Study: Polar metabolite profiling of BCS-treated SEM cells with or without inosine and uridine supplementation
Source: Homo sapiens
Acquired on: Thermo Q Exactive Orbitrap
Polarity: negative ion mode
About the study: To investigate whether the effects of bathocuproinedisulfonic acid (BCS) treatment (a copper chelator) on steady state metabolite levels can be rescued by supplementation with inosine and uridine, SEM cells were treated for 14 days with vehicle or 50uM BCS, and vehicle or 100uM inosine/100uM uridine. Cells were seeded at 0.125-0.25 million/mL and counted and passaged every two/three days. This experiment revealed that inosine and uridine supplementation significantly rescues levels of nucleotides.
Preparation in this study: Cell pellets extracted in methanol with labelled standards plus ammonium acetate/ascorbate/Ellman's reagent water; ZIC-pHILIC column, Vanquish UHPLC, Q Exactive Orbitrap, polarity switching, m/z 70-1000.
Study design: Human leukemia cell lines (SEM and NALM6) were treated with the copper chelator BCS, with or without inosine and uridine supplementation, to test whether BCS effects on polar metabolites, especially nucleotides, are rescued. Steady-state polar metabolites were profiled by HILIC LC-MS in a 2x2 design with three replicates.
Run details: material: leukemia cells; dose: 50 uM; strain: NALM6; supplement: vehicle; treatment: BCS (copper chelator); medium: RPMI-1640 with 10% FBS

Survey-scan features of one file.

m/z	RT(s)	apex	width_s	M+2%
213.977	681	4.5e4	9	-
463.003	682	1.1e6	13	-
212.990	682	2.8e5	17	-
431.014	682	1.1e5	18	-
388.935	682	1.1e5	14	-
433.062	682	1.1e5	34	-
432.022	682	9.1e4	9	-
125.021	682	9.0e4	11	-
435.008	682	8.9e4	19	-
187.009	682	8.8e4	13	-
416.998	682	6.5e4	11	-
173.047	682	5.2e4	7	-
216.015	684	1.8e6	22	-
128.037	684	1.6e6	9	-
126.989	684	7.4e4	12	-
438.033	684	7.0e4	17	-
449.038	684	5.5e4	15	-
181.993	684	5.3e4	8	-
135.021	684	5.3e4	7	-
399.058	684	4.2e4	9	-
125.026	685	6.6e5	21	-
442.017	685	5.5e5	19	-
513.090	685	2.7e5	28	-
416.028	685	1.2e5	13	-
364.029	685	9.2e4	13	-
270.992	685	9.1e4	35	-
388.033	685	8.5e4	12	-
374.041	685	8.2e4	20	-
145.052	685	7.3e4	37	-
229.036	685	7.2e4	31	-
189.041	685	7.1e4	28	-
371.975	685	6.0e4	7	-
134.026	685	5.6e4	18	-
423.058	685	4.8e4	20	-
124.018	686	1.3e6	14	-
365.036	686	1.1e6	17	-
290.968	686	1.1e6	12	-
244.046	686	2.5e5	12	-
372.971	686	2.0e5	15	-
211.002	686	1.6e5	17	-
261.025	686	8.6e4	21	-
156.031	686	8.5e4	44	-
347.042	686	7.7e4	24	-
533.059	686	5.7e4	8	-
333.046	687	9.8e5	27	-
99.009	687	8.0e5	12	-
390.036	687	7.6e5	34	-
482.961	687	7.4e5	17	-
123.010	687	5.7e5	18	-
375.038	687	2.5e5	14	-
295.885	687	2.0e5	38	-
351.057	687	1.6e5	17	-
293.997	687	1.2e5	20	-
472.977	687	1.1e5	15	-
522.078	687	1.0e5	13	-
233.155	687	8.8e4	24	-
402.995	687	7.4e4	18	-
374.988	687	7.0e4	11	-
237.125	687	6.7e4	19	-
338.005	687	5.8e4	12	-
549.054	687	5.0e4	11	-
294.993	688	4.9e5	19	-
504.930	688	2.9e5	18	-
537.054	688	1.6e5	17	-
305.063	688	1.5e5	13	-
449.074	688	1.2e5	14	-
85.004	688	9.2e4	38	-
181.015	688	8.6e4	19	-
131.000	688	8.5e4	39	-
422.997	688	8.2e4	32	-
216.982	688	7.9e4	18	-
514.093	688	7.9e4	17	-
171.068	688	6.3e4	15	-
458.938	690	2.2e5	20	-
398.956	690	1.1e5	15	-
94.030	690	5.7e4	14	-
436.956	691	2.4e5	18	-
251.962	691	1.7e5	18	-
233.031	691	1.5e5	26	-
678.988	691	1.1e5	13	-
362.052	691	8.0e4	26	-
119.036	691	7.9e4	13	-
129.057	691	7.2e4	34	-
115.078	691	6.4e4	41	-
139.016	691	6.3e4	14	-
377.052	691	4.0e4	7	-
96.970	692	1.1e6	46	-
199.008	692	2.7e5	45	-
197.978	692	2.3e5	18	-
277.020	692	1.1e5	19	-
388.966	692	8.5e4	9	-
99.020	692	7.4e4	35	-
506.928	692	5.5e4	9	-
237.062	692	5.1e4	9	-
178.016	692	4.5e4	9	-
168.992	693	5.0e5	15	-
259.022	693	2.2e5	19	-
78.959	693	2.2e5	25	-
310.988	693	1.9e5	15	-
467.048	693	8.7e4	17	-
